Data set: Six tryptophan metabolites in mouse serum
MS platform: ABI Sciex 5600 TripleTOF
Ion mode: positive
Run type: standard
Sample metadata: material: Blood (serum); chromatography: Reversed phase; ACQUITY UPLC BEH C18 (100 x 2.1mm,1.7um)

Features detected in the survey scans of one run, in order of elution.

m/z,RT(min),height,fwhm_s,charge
256.0792,2.02,1.9e2,19,-
234.0976,2.02,1.6e2,14,-
255.8340,2.02,6.5e1,36,-
278.8949,2.02,4.3e1,14,-
113.0579,2.06,9.0e1,17,-
74.0599,2.06,8.9e1,17,-
214.1133,2.06,6.6e1,52,-
267.9001,2.06,6.5e1,19,-
355.0707,2.06,5.8e1,52,-
68.9932,2.10,1.8e2,48,-
155.0024,2.10,1.4e2,14,-
178.1226,2.10,1.0e2,26,-
327.0780,2.10,5.5e1,29,-
374.2245,2.14,1.5e2,10,-
387.1999,2.14,1.4e2,21,-
272.1554,2.14,1.4e2,17,-
111.9681,2.14,1.0e2,14,-
221.1529,2.14,9.1e1,78,-
253.1812,2.14,8.8e1,26,-
134.0806,2.14,8.4e1,10,-
269.0743,2.14,7.5e1,17,-
283.8290,2.14,7.1e1,12,-
56.0493,2.14,6.4e1,36,-
412.2888,2.14,5.4e1,24,-
307.5855,2.14,5.0e1,26,-
139.9629,2.18,2.6e2,93,-
187.9254,2.18,1.9e2,14,-
216.1291,2.18,1.9e2,12,-
295.8541,2.18,1.9e2,14,-
271.2638,2.18,1.5e2,17,-
384.3096,2.18,1.4e2,43,-
230.8914,2.18,1.4e2,26,-
73.9445,2.18,1.2e2,43,-
294.1972,2.18,1.2e2,19,-
570.3921,2.18,1.1e2,10,-
244.1215,2.18,1.1e2,12,-
87.9427,2.18,9.6e1,26,-
258.1392,2.18,8.5e1,62,-
306.8925,2.18,8.4e1,21,-
289.2026,2.18,8.2e1,19,-
181.9258,2.18,8.1e1,48,-
226.9102,2.18,7.2e1,36,-
77.9979,2.18,5.3e1,29,-
210.9313,2.22,8.4e1,19,-
419.3169,2.22,5.3e1,19,-
398.7658,2.26,1.2e2,17,-
235.1686,2.26,9.0e1,59,-
390.2522,2.26,7.9e1,21,-
223.9892,2.26,7.8e1,62,-
347.2449,2.26,7.5e1,17,-
217.8594,2.26,3.9e1,14,-
189.9619,2.34,6.6e2,14,-
122.9638,2.34,3.8e2,59,-
226.9506,2.34,4.6e1,10,-
87.0443,2.34,4.1e1,24,-
410.2807,2.38,1.1e2,10,-
81.9371,2.38,9.9e1,48,-
533.3258,2.38,8.6e1,48,-
139.1117,2.38,8.5e1,131,-
256.0810,2.38,8.4e1,14,-
215.0892,2.38,6.6e1,26,-
122.0963,2.38,6.1e1,31,-
121.9696,2.38,5.5e1,40,-
511.3521,2.42,3.1e2,14,-
313.9037,2.42,2.8e2,10,-
429.2465,2.42,2.6e2,12,-
453.3056,2.42,2.5e2,10,-
142.9913,2.42,2.5e2,12,-
156.0431,2.42,2.1e2,12,-
315.1391,2.42,2.0e2,14,-
234.0964,2.42,2.0e2,19,-
183.0628,2.42,2.0e2,40,-
533.3346,2.42,1.6e2,33,-
83.9960,2.42,1.5e2,10,-
161.0127,2.42,1.5e2,45,-
239.0894,2.42,1.4e2,76,-
115.9622,2.42,1.3e2,43,-
239.2380,2.42,1.2e2,69,-
146.9378,2.42,1.1e2,26,-
186.9250,2.42,1.1e2,40,-
205.0846,2.42,1.0e2,40,-
310.2306,2.42,9.9e1,19,-
209.9414,2.42,9.0e1,36,-
62.0238,2.42,7.5e1,78,-
73.5312,2.42,7.3e1,33,-
246.8628,2.42,7.1e1,71,-
97.0277,2.42,6.7e1,21,-
108.9610,2.42,6.5e1,69,-
313.1427,2.46,9.8e1,26,-
269.1008,2.50,8.4e1,21,-
360.2074,2.50,7.0e1,17,-
144.9866,2.50,6.7e1,19,-
126.9652,2.58,1.7e2,52,-
569.3902,2.58,1.5e2,14,-
414.2711,2.58,1.1e2,17,-
183.9311,2.58,9.8e1,26,-
234.9462,2.58,8.2e1,26,-
155.9702,2.58,8.1e1,26,-
525.3640,2.58,7.9e1,12,-
503.2839,2.58,7.7e1,14,-
